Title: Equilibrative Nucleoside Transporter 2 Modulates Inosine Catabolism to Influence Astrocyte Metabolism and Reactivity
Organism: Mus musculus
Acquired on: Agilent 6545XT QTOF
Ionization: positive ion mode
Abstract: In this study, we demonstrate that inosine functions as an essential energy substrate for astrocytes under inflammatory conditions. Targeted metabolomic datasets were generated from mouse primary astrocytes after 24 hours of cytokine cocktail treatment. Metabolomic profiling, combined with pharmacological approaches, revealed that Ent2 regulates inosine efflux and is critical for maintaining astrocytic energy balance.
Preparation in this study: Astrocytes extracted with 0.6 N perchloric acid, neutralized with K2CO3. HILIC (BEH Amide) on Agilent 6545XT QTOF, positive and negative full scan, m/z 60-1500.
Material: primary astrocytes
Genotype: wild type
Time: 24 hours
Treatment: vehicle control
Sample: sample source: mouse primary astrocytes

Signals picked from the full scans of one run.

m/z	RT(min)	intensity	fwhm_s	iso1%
181.123	12.41	3.0e2	4	-
88.112	12.41	2.9e2	4	-
400.350	12.41	2.5e2	4	-
80.050	12.41	3.6e2	4	-
211.133	12.41	3.4e2	15	-
124.076	12.45	6.2e2	7	-
108.080	12.45	3.8e2	3	-
84.045	12.45	3.5e2	10	-
136.062	12.46	4.3e2	87	-
141.091	12.46	3.6e2	6	-
102.091	12.46	3.7e2	11	-
185.118	12.47	3.7e2	16	-
114.092	12.48	3.1e2	5	-
109.101	12.49	6.4e2	194	-
139.075	12.49	6.0e2	148	-
55.054	12.49	3.9e2	3	-
165.091	12.49	3.7e2	15	-
123.117	12.50	4.2e2	69	-
111.044	12.50	4.0e2	37	-
251.982	12.51	7.0e2	93	-
181.124	12.51	2.9e2	3	-
124.076	12.52	6.5e2	8	-
109.064	12.53	7.2e2	35	-
95.060	12.53	2.8e2	4	-
137.097	12.54	4.6e2	5	-
157.169	12.55	2.8e2	10	-
115.076	12.56	6.0e2	85	-
149.096	12.56	2.9e2	3	-
157.086	12.56	2.7e2	4	-
110.096	12.56	2.7e2	6	-
141.091	12.58	3.3e2	7	-
213.992	12.58	3.0e2	9	-
463.317	12.59	4.1e2	4	-
170.118	12.60	3.0e2	2	-
100.081	12.61	3.5e2	19	-
114.092	12.61	4.1e2	7	-
179.105	12.61	3.7e2	4	-
156.138	12.64	1.2e3	88	-
391.284	12.64	5.3e2	186	-
83.050	12.64	5.2e2	3	-
228.195	12.64	3.4e2	15	-
320.873	12.65	3.3e2	18	-
111.055	12.65	3.1e2	6	-
95.086	12.66	8.4e2	222	-
113.060	12.66	6.3e2	79	-
101.060	12.66	6.1e2	72	-
137.097	12.66	4.6e2	5	-
181.125	12.66	3.6e2	11	-
84.045	12.66	2.8e2	5	-
211.133	12.66	3.7e2	19	-
155.107	12.66	3.1e2	14	-
121.101	12.68	7.0e2	97	-
253.141	12.68	3.1e2	24	-
88.112	12.70	4.0e2	8	-
125.096	12.70	2.9e2	2	-
123.055	12.70	2.7e2	4	-
185.117	12.70	2.6e2	3	-
127.112	12.70	2.3e2	3	-
102.128	12.71	5.8e2	110	-
85.065	12.71	4.6e2	48	-
107.086	12.72	4.9e2	79	-
179.106	12.72	2.8e2	7	-
79.054	12.73	5.3e2	131	-
184.179	12.73	2.5e2	3	-
437.301	12.73	2.4e2	3	-
89.059	12.74	2.9e2	6	-
429.238	12.74	2.4e2	3	-
195.138	12.75	6.1e2	100	-
195.122	12.75	4.3e2	51	-
82.065	12.75	4.2e2	33	-
55.054	12.75	4.1e2	5	-
110.060	12.75	3.4e2	9	-
80.050	12.75	2.6e2	2	-
135.081	12.75	2.6e2	3	-
112.076	12.76	4.8e2	25	-
265.003	12.77	4.7e2	100	-
239.127	12.77	3.8e2	9	-
114.092	12.78	3.6e2	4	-
111.044	12.79	4.3e2	24	-
241.002	12.80	8.1e2	84	-
125.071	12.80	5.8e2	117	-
96.080	12.80	3.2e2	5	-
463.317	12.80	3.1e2	11	-
59.049	12.81	2.8e2	4	-
255.195	12.81	2.8e2	3	-
80.050	12.82	2.6e2	3	-
138.127	12.83	3.8e2	71	-
102.091	12.83	3.7e2	18	-
165.090	12.83	3.3e2	8	-
108.080	12.83	2.9e2	4	-
118.122	12.84	3.0e2	6	-
228.195	12.85	3.1e2	10	-
185.117	12.85	2.9e2	11	-
180.102	12.85	3.5e2	16	-
135.081	12.85	3.0e2	9	-
95.060	12.87	3.0e2	4	-
209.154	12.88	2.9e2	9	-
84.045	12.88	2.8e2	11	-
153.138	12.89	5.1e2	169	-
211.134	12.89	4.0e2	43	-
